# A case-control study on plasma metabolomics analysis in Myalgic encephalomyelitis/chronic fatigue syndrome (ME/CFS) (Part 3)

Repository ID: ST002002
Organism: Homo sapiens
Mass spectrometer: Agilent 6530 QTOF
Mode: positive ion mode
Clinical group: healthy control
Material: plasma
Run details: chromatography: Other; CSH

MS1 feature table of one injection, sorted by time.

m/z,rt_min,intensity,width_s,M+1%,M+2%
465.375,12.04,2.4e3,6,-,-
1281.045,12.05,3.4e3,3,109,-
1351.129,12.05,2.7e3,2,105,64
978.929,12.05,2.3e3,15,-,-
960.855,12.05,2.3e3,3,-,-
258.097,12.05,2.9e3,16,-,-
766.579,12.05,2.7e3,8,-,-
1076.918,12.05,2.7e3,9,-,-
976.922,12.05,2.4e3,3,-,-
186.992,12.06,2.6e3,10,-,-
1033.862,12.07,3.6e3,8,-,-
1016.954,12.07,3.5e3,5,-,-
533.910,12.07,3.3e3,4,-,-
315.236,12.07,2.7e3,3,-,-
874.782,12.07,2.4e3,17,-,-
964.923,12.08,4.3e3,4,57,-
1032.872,12.08,2.5e3,6,-,-
281.165,12.09,4.7e3,28,-,-
254.242,12.09,4.4e3,22,-,-
300.145,12.09,4.4e3,6,-,-
990.941,12.09,4.1e3,3,-,-
824.771,12.10,4.5e3,16,69,-
435.320,12.10,4.5e3,36,-,-
1032.859,12.10,2.9e3,3,81,70
894.846,12.10,3.8e3,16,70,-
368.270,12.11,6.5e3,41,-,-
922.875,12.11,4.9e3,16,66,-
494.408,12.11,3.2e3,24,-,-
748.040,12.11,2.7e3,14,-,-
951.909,12.11,2.5e3,18,-,-
255.236,12.12,8.9e3,55,-,-
852.799,12.12,7.1e3,14,57,-
186.991,12.12,3.3e3,5,-,-
256.819,12.12,3.3e3,11,-,-
134.099,12.12,2.9e3,12,-,-
909.860,12.13,2.6e3,14,-,-
524.886,12.13,2.4e3,4,-,-
1076.930,12.14,3.4e3,8,-,-
390.283,12.14,3.0e3,9,-,-
924.012,12.14,2.8e3,4,-,-
254.822,12.14,2.6e3,7,-,-
666.621,12.15,3.5e3,33,-,-
323.198,12.15,3.1e3,16,-,-
1074.914,12.15,8.4e3,6,90,-
550.625,12.15,3.7e3,55,45,-
465.379,12.15,3.4e3,7,-,-
1077.914,12.15,2.8e3,6,-,-
159.031,12.15,2.7e3,3,-,-
876.802,12.15,2.5e3,14,-,-
242.224,12.16,6.0e3,29,-,-
752.562,12.16,4.3e3,21,-,-
961.834,12.16,2.5e3,9,-,-
160.085,12.16,2.3e3,10,-,-
136.065,12.17,3.8e3,8,-,-
269.249,12.17,3.7e3,9,-,-
778.605,12.17,3.4e3,15,-,-
265.145,12.18,3.1e3,9,-,-
481.402,12.18,2.3e3,3,-,-
281.263,12.18,2.3e3,12,-,-
187.058,12.19,3.1e3,12,-,-
167.153,12.19,2.8e3,6,-,-
464.373,12.20,7.7e3,60,-,-
1163.074,12.20,4.2e3,2,72,43
338.232,12.20,3.0e3,18,-,-
350.302,12.20,2.8e3,4,-,-
266.241,12.20,2.3e3,17,-,-
590.956,12.21,2.5e3,11,-,-
778.607,12.22,3.0e3,9,-,-
1340.013,12.22,2.4e3,8,65,-
480.394,12.23,1.1e4,44,-,-
300.149,12.23,4.0e3,9,-,-
536.911,12.23,3.1e3,20,-,-
329.247,12.23,2.4e3,9,-,-
1277.085,12.24,3.6e3,9,-,-
1347.138,12.24,2.8e3,10,-,-
353.251,12.24,2.5e3,11,-,-
1191.097,12.25,3.1e3,4,-,-
436.325,12.25,2.4e3,9,-,-
144.174,12.25,9.7e3,54,-,-
265.142,12.25,2.4e3,3,-,-
1275.091,12.27,4.3e3,8,85,-
435.324,12.27,3.6e3,3,-,-
323.195,12.27,3.0e3,14,-,-
254.244,12.29,4.7e3,6,-,-
269.250,12.29,3.9e3,7,-,-
167.151,12.29,2.8e3,9,-,-
766.573,12.29,2.5e3,12,-,-
752.568,12.29,3.2e3,7,-,-
487.389,12.29,2.6e3,5,-,-
1101.059,12.31,5.2e3,3,94,-
1072.011,12.31,4.4e3,2,101,-
1050.963,12.31,3.4e3,2,-,-
1088.046,12.31,3.1e3,3,66,-
390.279,12.31,2.9e3,9,-,-
518.886,12.32,3.3e3,22,-,-
439.215,12.33,4.9e3,7,-,-
247.021,12.33,2.8e3,6,-,-
1347.125,12.34,2.7e3,7,110,-
481.395,12.34,2.8e3,8,-,-
408.245,12.34,2.7e3,16,-,-
134.100,12.34,2.6e3,5,-,-
523.881,12.35,9.1e3,46,-,-
381.282,12.35,6.2e3,43,-,-
186.992,12.35,2.7e3,21,-,-
1188.995,12.35,2.4e3,14,109,-
263.268,12.35,2.3e3,8,-,-
267.254,12.36,9.7e3,52,-,-
1390.173,12.36,5.4e3,17,66,-
494.408,12.36,3.9e3,26,-,-
465.377,12.36,3.3e3,20,-,-
924.010,12.36,2.7e3,24,-,-
229.109,12.36,2.7e3,6,-,-
281.268,12.36,2.6e3,9,-,-
408.253,12.37,2.6e3,3,-,-
242.124,12.38,2.7e3,7,-,-
238.211,12.39,7.5e3,49,-,-
1389.173,12.39,4.2e3,19,-,-
545.933,12.39,2.8e3,20,-,-
439.211,12.39,5.1e3,3,23,-
548.928,12.40,4.4e3,20,-,-
508.863,12.40,3.2e3,20,-,-
436.328,12.40,2.5e3,8,-,-
135.084,12.41,8.3e3,42,-,-
593.957,12.41,3.7e3,25,-,-
778.595,12.41,3.4e3,5,-,-
481.400,12.41,2.7e3,2,-,-
254.242,12.42,5.8e3,18,-,-
393.289,12.42,3.9e3,26,-,-
450.350,12.42,3.1e3,5,-,-
390.283,12.42,3.0e3,15,-,-
266.241,12.42,2.6e3,7,-,-
353.247,12.42,2.6e3,3,-,-
177.129,12.43,3.1e3,5,-,-
506.409,12.43,2.5e3,7,-,-
778.604,12.44,3.0e3,15,-,-
195.121,12.44,2.5e3,5,-,-
136.066,12.44,3.7e3,18,-,-
524.881,12.44,3.2e3,27,-,-
506.422,12.44,2.3e3,9,-,-
252.226,12.45,7.0e3,46,-,-
134.099,12.45,4.0e3,4,-,-
521.889,12.45,2.9e3,10,-,-
532.901,12.47,8.6e3,53,52,-
338.340,12.47,2.9e3,21,-,-
338.229,12.48,2.6e3,5,-,-
406.252,12.48,2.4e3,4,-,-
578.939,12.49,4.0e3,26,-,-
275.276,12.49,3.0e3,5,-,-
408.253,12.49,2.8e3,4,-,-
263.265,12.49,2.4e3,5,-,-
199.173,12.49,4.1e3,29,-,-
175.216,12.49,2.6e3,8,-,-
256.822,12.50,2.4e3,4,-,-
329.245,12.51,2.9e3,11,-,-
138.906,12.52,4.5e3,5,-,-
269.252,12.52,3.8e3,14,-,-
752.562,12.52,3.5e3,4,-,-
494.413,12.52,2.8e3,11,-,-
196.865,12.52,2.3e3,14,-,-
256.237,12.54,2.6e3,3,-,-
281.164,12.55,3.8e3,11,-,-
369.348,12.55,3.7e3,3,-,-
256.818,12.55,2.9e3,9,-,-
315.230,12.55,2.7e3,15,-,-
122.056,12.56,1.1e4,11,-,-
122.121,12.56,2.8e3,5,-,-
465.373,12.57,2.8e3,7,-,-
283.263,12.57,2.3e3,6,-,-
353.255,12.58,2.9e3,3,-,-
338.233,12.58,2.8e3,7,-,-
265.146,12.58,2.7e3,5,-,-
242.224,12.59,6.5e3,20,-,-
390.285,12.59,3.5e3,13,-,-
229.107,12.59,3.1e3,11,-,-
269.252,12.59,3.0e3,7,-,-
146.070,12.59,2.7e3,6,-,-
408.154,12.59,2.4e3,5,-,-
520.885,12.61,6.5e3,31,-,-
752.565,12.61,3.5e3,4,-,-
518.886,12.61,3.3e3,16,-,-
592.956,12.62,7.7e3,42,-,-
606.974,12.62,5.8e3,35,-,-
422.173,12.62,2.8e3,5,-,-
302.143,12.62,2.7e3,3,-,-
547.926,12.63,1.1e4,52,46,-
559.949,12.63,9.5e3,4,44,-
535.911,12.63,6.9e3,8,41,-
778.588,12.63,3.4e3,5,-,-
508.864,12.63,3.1e3,8,-,-
419.314,12.63,2.7e3,7,-,-
506.416,12.64,8.4e3,3,35,-
332.330,12.64,7.4e3,3,-,-
249.251,12.64,5.9e3,4,-,-
235.235,12.64,4.5e3,5,-,-
521.889,12.64,3.6e3,8,-,-
346.300,12.64,3.6e3,2,-,-
435.315,12.64,3.5e3,3,-,-
534.448,12.64,3.5e3,3,-,-
388.263,12.64,3.4e3,2,-,-
304.299,12.64,3.3e3,3,-,-
524.877,12.64,3.1e3,7,-,-
284.328,12.64,2.9e3,4,-,-
303.310,12.64,2.7e3,4,-,-
368.424,12.64,1.1e4,4,38,-
134.099,12.64,6.6e3,5,-,-
153.137,12.64,6.4e3,23,-,-
199.175,12.64,5.9e3,6,-,-
545.932,12.64,3.4e3,5,-,-
522.597,12.64,3.3e3,4,-,-
263.268,12.64,2.9e3,4,-,-
151.094,12.64,2.6e3,4,-,-
312.360,12.64,2.5e3,3,-,-
668.625,12.64,2.3e3,4,65,-
217.104,12.65,7.9e3,3,-,-
247.168,12.65,5.7e3,3,-,-
413.267,12.65,3.8e3,18,-,-
140.071,12.66,4.2e3,8,-,-
216.922,12.66,3.8e3,2,-,-
138.126,12.67,6.3e3,11,-,-
317.115,12.67,3.3e3,3,-,-
300.145,12.68,1.1e4,5,-,-
258.104,12.68,7.9e3,5,-,-
214.090,12.68,5.1e3,11,-,-
259.106,12.68,2.8e3,5,-,-
352.108,12.69,4.2e3,8,-,-
411.180,12.69,4.1e3,6,-,-
302.142,12.69,3.9e3,2,-,-
338.092,12.70,9.4e3,21,-,-
165.113,12.71,4.2e3,10,-,-
411.183,12.73,3.6e3,7,-,-
178.123,12.73,5.2e3,6,-,-
218.122,12.73,3.1e3,11,-,-
467.241,12.73,2.3e3,10,-,-
135.083,12.76,6.2e3,17,-,-
222.118,12.76,2.6e3,5,-,-
197.169,12.77,2.7e3,3,-,-
173.077,12.77,2.6e3,8,-,-
230.139,12.78,5.7e3,9,-,-
280.162,12.78,4.3e3,15,-,-
152.048,12.78,3.5e3,6,-,-
150.103,12.81,2.5e3,7,-,-
301.147,12.82,4.5e3,7,-,-
146.071,12.82,2.6e3,6,-,-
151.096,12.83,4.6e3,27,-,-
166.101,12.83,5.4e3,9,-,-
214.191,12.85,2.7e3,8,-,-
242.124,12.86,5.1e3,13,-,-
230.137,12.88,6.2e3,4,-,-
228.108,12.88,5.4e3,14,-,-
255.229,12.88,3.9e3,5,-,-
239.149,12.89,5.5e3,23,-,-
165.110,12.90,4.2e3,6,-,-
162.115,12.90,3.9e3,33,-,-
125.090,12.91,6.6e3,6,-,-
280.165,12.91,3.1e3,4,-,-
157.105,12.91,2.3e3,5,-,-
166.099,12.92,7.4e3,23,-,-
300.147,12.93,1.1e4,30,-,-
255.232,12.93,3.7e3,2,-,-
152.049,12.94,3.1e3,3,-,-
168.120,12.95,2.8e3,3,-,-
272.148,12.95,2.5e3,6,-,-
301.145,12.96,5.3e3,17,-,-
256.175,12.96,2.9e3,11,-,-
237.168,12.96,2.4e3,6,-,-
246.242,12.97,2.8e3,2,-,-
214.093,12.98,4.1e3,4,-,-
218.124,12.98,3.2e3,7,-,-
253.234,12.98,2.7e3,5,-,-
200.074,12.98,6.0e3,30,-,-
406.130,12.98,2.4e3,14,-,-
202.070,12.98,2.3e3,3,-,-
196.126,13.00,2.5e3,5,-,-
283.263,13.02,3.6e3,2,-,-
217.105,13.02,2.4e3,13,-,-
224.128,13.03,2.5e3,5,-,-
380.275,13.03,2.3e3,5,-,-
241.216,13.03,3.7e3,4,-,-
280.160,13.03,3.3e3,5,-,-
565.947,13.03,2.9e3,4,-,-
214.091,13.04,4.2e3,11,-,-
226.207,13.05,3.7e3,4,-,-
283.259,13.06,3.2e3,5,-,-
139.122,13.08,5.7e3,10,-,-
212.194,13.08,4.0e3,10,-,-
179.122,13.08,2.5e3,8,-,-
213.187,13.08,8.2e3,8,-,-
222.115,13.08,3.4e3,11,-,-
139.062,13.09,3.1e3,5,-,-
246.243,13.09,2.6e3,4,-,-
276.196,13.11,2.8e3,13,-,-
189.111,13.12,2.7e3,4,-,-
231.137,13.12,2.6e3,4,-,-
561.951,13.12,2.3e3,4,-,-
138.125,13.13,5.5e3,11,-,-
152.048,13.13,3.3e3,7,-,-
167.013,13.13,9.5e3,53,-,-
391.282,13.13,4.4e3,24,-,-
380.282,13.13,2.9e3,16,-,-
280.163,13.14,3.9e3,8,-,-
283.261,13.14,2.8e3,6,-,-
226.210,13.15,4.2e3,19,-,-
255.231,13.15,3.8e3,15,-,-
272.263,13.16,3.9e3,7,-,-
241.219,13.16,3.7e3,13,-,-
167.101,13.16,2.6e3,5,-,-
256.172,13.16,2.4e3,8,-,-
139.122,13.17,4.7e3,18,-,-
140.078,13.18,2.9e3,11,-,-
135.083,13.18,3.8e3,4,-,-
205.190,13.18,2.9e3,3,-,-
228.105,13.21,3.5e3,6,-,-
224.130,13.21,2.5e3,5,-,-
163.096,13.21,2.3e3,3,-,-
258.100,13.22,5.9e3,41,-,-
338.092,13.22,3.6e3,5,-,-
133.140,13.22,2.4e3,16,-,-
276.196,13.23,2.8e3,8,-,-
383.331,13.25,2.9e3,14,-,-
227.205,13.26,9.0e3,44,-,-
214.092,13.27,3.9e3,5,-,-
222.118,13.27,3.1e3,9,-,-
189.057,13.27,2.7e3,12,-,-
183.123,13.27,2.4e3,4,-,-
280.164,13.27,5.4e3,5,-,-
135.081,13.29,4.7e3,43,-,-
283.260,13.30,3.8e3,13,-,-
239.149,13.32,6.1e3,9,-,-
241.219,13.32,3.8e3,6,-,-
338.094,13.32,2.7e3,4,-,-
308.205,13.33,2.6e3,8,-,-
280.160,13.34,5.3e3,8,-,-
228.107,13.34,3.2e3,5,-,-
272.262,13.35,3.4e3,11,-,-
302.148,13.35,2.7e3,7,-,-
212.193,13.37,3.3e3,6,-,-
159.028,13.37,2.5e3,6,-,-
162.119,13.38,2.9e3,3,-,-
350.252,13.39,3.3e3,6,-,-
367.265,13.39,2.4e3,4,-,-
222.115,13.40,2.6e3,5,-,-
240.222,13.40,2.3e3,6,-,-
138.123,13.41,5.1e3,14,-,-
224.128,13.41,2.9e3,9,-,-
300.147,13.42,1.1e4,14,-,-
140.079,13.42,3.0e3,3,-,-
380.279,13.42,4.0e3,18,-,-
338.091,13.42,3.5e3,6,-,-
136.073,13.43,2.8e3,5,-,-
324.203,13.43,2.4e3,4,-,-
120.090,13.44,2.3e3,3,-,-
275.275,13.45,6.9e3,7,-,-
302.144,13.45,2.7e3,5,-,-
242.121,13.47,5.9e3,33,-,-
241.222,13.47,2.9e3,4,-,-
300.147,13.47,1.0e4,2,-,-
168.116,13.50,2.7e3,4,-,-
300.146,13.51,1.1e4,21,-,-
550.626,13.51,1.1e4,3,51,-
258.101,13.51,6.4e3,23,-,-
419.312,13.51,5.1e3,4,-,-
391.283,13.51,3.7e3,15,-,-
241.219,13.51,3.2e3,5,-,-
218.125,13.51,2.9e3,7,-,-
668.623,13.51,2.9e3,3,-,-
748.036,13.51,2.8e3,21,-,-
308.202,13.51,2.7e3,5,-,-
463.352,13.51,2.6e3,3,-,-
239.151,13.52,7.3e3,6,-,-
196.131,13.52,2.9e3,9,-,-
222.118,13.52,2.4e3,2,-,-
239.146,13.52,5.2e3,6,-,-
301.143,13.53,6.8e3,15,-,-
263.081,13.53,4.0e3,4,-,-
139.054,13.53,3.6e3,7,-,-
214.087,13.57,3.9e3,3,-,-
166.099,13.57,8.2e3,38,-,-
350.252,13.57,5.4e3,5,-,-
350.299,13.57,3.9e3,4,-,-
272.142,13.58,2.6e3,3,-,-
224.129,13.58,2.5e3,5,-,-
154.113,13.58,2.3e3,4,-,-
125.091,13.60,6.8e3,9,-,-
275.275,13.60,4.8e3,7,-,-
302.150,13.60,2.5e3,10,-,-
276.198,13.62,3.9e3,30,-,-
212.194,13.62,3.8e3,4,-,-
214.090,13.62,4.9e3,17,-,-
189.058,13.62,2.9e3,13,-,-
338.093,13.62,2.8e3,11,-,-
222.114,13.64,3.9e3,7,-,-
200.074,13.66,6.4e3,34,-,-
272.257,13.66,4.4e3,4,-,-
226.211,13.66,3.8e3,17,-,-
146.064,13.67,2.3e3,4,-,-
275.277,13.68,6.0e3,11,-,-
350.300,13.68,3.7e3,4,-,-
212.188,13.68,3.3e3,4,-,-
301.143,13.69,6.7e3,16,-,-
218.121,13.69,3.5e3,4,-,-
